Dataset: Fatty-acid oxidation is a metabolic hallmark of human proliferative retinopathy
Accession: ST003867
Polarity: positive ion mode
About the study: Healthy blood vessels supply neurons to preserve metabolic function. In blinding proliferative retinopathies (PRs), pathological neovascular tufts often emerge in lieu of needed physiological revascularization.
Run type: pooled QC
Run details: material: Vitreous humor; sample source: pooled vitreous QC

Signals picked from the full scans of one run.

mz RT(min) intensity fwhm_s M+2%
82.053 0.90 3.1e5 4 -
74.097 0.92 1.4e6 30 -
110.072 0.93 2.0e5 6 -
250.178 0.93 1.4e5 26 -
223.989 0.94 8.9e5 63 -
224.989 0.95 1.0e5 66 -
85.076 0.96 4.9e5 2 -
123.092 1.01 7.0e5 62 -
123.079 1.02 4.6e5 2 -
82.053 1.02 4.5e5 3 -
232.986 1.03 2.6e5 6 -
168.066 1.04 2.1e5 7 -
248.023 1.05 7.0e5 7 5
270.005 1.05 1.3e5 6 -
291.987 1.05 8.0e4 6 -
82.053 1.08 6.7e5 3 -
123.079 1.08 6.5e5 3 -
124.040 1.08 8.5e4 12 -
134.060 1.08 8.1e4 8 -
81.045 1.09 2.5e5 4 -
215.979 1.09 9.9e4 7 -
250.988 1.11 1.4e5 12 -
198.059 1.11 1.3e5 7 -
110.060 1.11 1.3e5 7 -
265.004 1.12 1.2e5 13 -
249.055 1.13 1.7e5 6 -
254.010 1.14 3.2e5 8 -
214.095 1.14 9.9e4 58 -
275.992 1.15 5.2e5 9 5
82.053 1.16 1.0e6 2 -
123.079 1.16 9.3e5 2 -
81.045 1.16 3.1e5 2 -
421.082 1.16 2.9e5 5 -
85.076 1.17 9.4e5 4 -
110.072 1.17 3.0e5 5 -
101.071 1.17 1.6e5 8 -
76.039 1.17 1.3e5 3 -
262.039 1.17 1.6e5 6 -
181.074 1.17 9.0e4 5 -
96.045 1.18 2.8e5 6 -
182.082 1.18 1.2e5 6 -
229.200 1.18 1.1e5 65 -
149.024 1.20 8.1e5 23 -
151.097 1.20 1.7e5 75 -
277.086 1.20 1.6e5 9 -
364.343 1.20 9.0e4 4 -
322.144 1.20 8.2e4 9 -
338.342 1.22 1.7e5 36 -
214.181 1.22 8.0e4 64 -
228.196 1.23 9.3e5 65 -
123.079 1.23 6.4e5 3 -
85.076 1.23 5.8e5 2 -
230.141 1.24 1.1e5 71 -
218.988 1.29 1.3e5 6 -
149.024 1.33 7.6e5 6 -
85.076 1.34 1.1e6 2 -
123.079 1.34 7.3e5 2 -
82.053 1.34 7.2e5 5 -
110.071 1.34 3.2e5 2 -
81.045 1.34 3.0e5 2 -
76.039 1.34 1.5e5 4 -
101.071 1.34 1.4e5 2 -
97.076 1.34 9.1e4 3 -
112.087 1.34 9.0e4 5 -
214.085 1.34 8.8e4 11 -
226.181 1.37 1.8e5 42 -
385.179 1.37 1.5e5 6 -
173.081 1.37 1.4e5 6 -
371.164 1.39 1.7e5 7 -
358.117 1.40 2.1e5 4 -
363.073 1.40 1.4e5 3 -
143.107 1.40 1.0e5 6 -
452.396 1.42 8.0e4 8 -
139.051 1.43 8.3e4 61 -
110.060 1.44 1.0e5 9 -
214.085 1.44 8.2e4 12 -
357.148 1.45 1.5e5 8 -
173.081 1.45 1.3e5 13 -
416.317 1.47 8.9e4 3 -
85.076 1.49 6.3e5 6 -
123.079 1.49 5.3e5 3 4
110.071 1.50 2.7e5 6 -
122.072 1.50 1.1e5 6 -
112.087 1.50 8.0e4 7 -
349.094 1.51 8.6e4 3 -
214.095 1.51 9.3e4 19 -
399.124 1.53 9.9e4 3 -
307.097 1.57 1.3e5 3 -
794.726 1.58 1.2e5 5 -
796.741 1.58 1.0e5 6 -
223.064 1.58 9.7e5 3 -
646.527 1.58 1.5e5 4 -
674.558 1.58 1.1e5 5 -
768.710 1.58 8.9e4 6 -
684.616 1.59 9.3e4 4 -
295.227 1.59 8.8e4 4 -
782.726 1.59 8.3e4 5 -
607.568 1.59 8.1e4 5 -
367.337 1.60 1.8e5 5 25
656.584 1.60 1.6e5 4 -
698.257 1.60 1.2e5 3 -
221.181 1.60 1.2e5 2 -
628.553 1.60 9.7e4 5 -
94.471 1.60 8.6e4 3 -
86.246 1.60 8.4e4 2 -
214.085 1.60 8.3e4 10 -
758.224 1.61 1.1e6 4 49
790.250 1.61 3.2e5 4 47
624.238 1.61 1.8e5 4 -
714.589 1.61 9.8e4 3 -
728.605 1.61 9.1e4 5 -
551.505 1.61 9.1e4 4 -
383.332 1.61 8.5e4 4 -
719.229 1.61 8.0e4 5 -
515.414 1.62 3.4e5 4 -
86.247 1.62 1.9e5 3 -
203.143 1.62 1.3e5 3 -
300.202 1.62 1.0e5 76 -
569.386 1.62 9.1e4 3 -
564.431 1.63 6.2e5 4 -
656.228 1.63 6.2e5 4 35
730.247 1.63 4.0e5 4 38
163.112 1.63 3.3e5 6 -
217.159 1.63 3.0e5 5 -
643.294 1.63 2.8e5 3 -
544.458 1.63 1.9e5 4 -
532.441 1.63 1.9e5 4 -
784.528 1.63 1.7e5 4 -
564.345 1.63 1.6e5 4 -
681.473 1.63 1.5e5 5 -
547.403 1.63 1.4e5 4 -
73.716 1.63 1.2e5 3 -
782.512 1.63 1.0e5 3 -
564.198 1.63 1.0e5 3 -
686.186 1.63 8.7e4 2 -
244.080 1.63 8.7e4 5 -
503.109 1.64 6.8e5 6 23
716.231 1.64 4.8e5 4 43
78.022 1.64 4.4e5 3 -
667.178 1.64 3.6e5 4 32
516.427 1.64 2.5e5 4 -
577.128 1.64 2.4e5 4 -
741.196 1.64 2.2e5 4 -
698.500 1.64 1.8e5 4 -
651.146 1.64 1.8e5 3 -
745.491 1.64 1.7e5 4 -
670.469 1.64 1.7e5 4 -
708.513 1.64 1.6e5 5 -
680.482 1.64 1.3e5 5 -
78.022 1.64 9.7e4 4 -
607.393 1.64 8.4e4 4 -
78.133 1.64 8.2e4 2 -
429.090 1.65 1.7e6 7 20
149.024 1.65 1.4e6 2 -
119.086 1.65 1.2e6 2 -
540.160 1.65 9.7e5 4 6
666.370 1.65 8.1e5 4 -
642.212 1.65 7.7e5 4 32
582.208 1.65 5.7e5 3 23
761.486 1.65 3.2e5 5 -
521.120 1.65 2.9e5 3 -
72.702 1.65 2.4e5 4 -
565.249 1.65 2.4e5 5 -
488.396 1.65 2.0e5 4 -
449.115 1.65 1.7e5 6 -
70.921 1.65 1.6e5 4 -
134.040 1.65 1.4e5 4 -
373.082 1.65 1.3e5 7 -
221.085 1.65 1.1e5 5 -
593.159 1.65 4.6e5 5 31
611.170 1.65 4.1e5 4 45
447.348 1.65 3.8e5 7 -
225.043 1.65 2.0e5 8 -
114.074 1.65 1.6e5 7 -
447.101 1.65 1.6e5 9 -
429.374 1.65 1.3e5 5 -
653.443 1.65 1.0e5 4 -
467.103 1.65 9.7e4 3 -
382.344 1.65 8.9e4 2 -
415.038 1.65 8.9e4 4 -
133.065 1.66 1.3e6 2 -
356.070 1.66 1.1e6 6 -
682.365 1.66 8.8e5 4 12
568.193 1.66 7.1e5 4 25
241.075 1.66 2.7e5 4 -
531.250 1.66 2.3e5 5 -
597.402 1.66 1.5e5 4 -
508.190 1.66 1.3e5 3 -
433.332 1.66 1.2e5 4 -
249.059 1.66 1.2e5 4 -
482.406 1.66 1.2e5 81 -
186.076 1.66 1.2e5 6 -
582.247 1.66 9.9e4 5 -
468.391 1.66 9.8e4 4 -
445.105 1.66 8.2e4 5 -
70.810 1.67 1.4e6 5 -
70.810 1.67 5.1e5 4 -
70.922 1.67 3.9e5 3 -
375.096 1.67 3.8e5 5 -
237.080 1.67 1.9e5 5 -
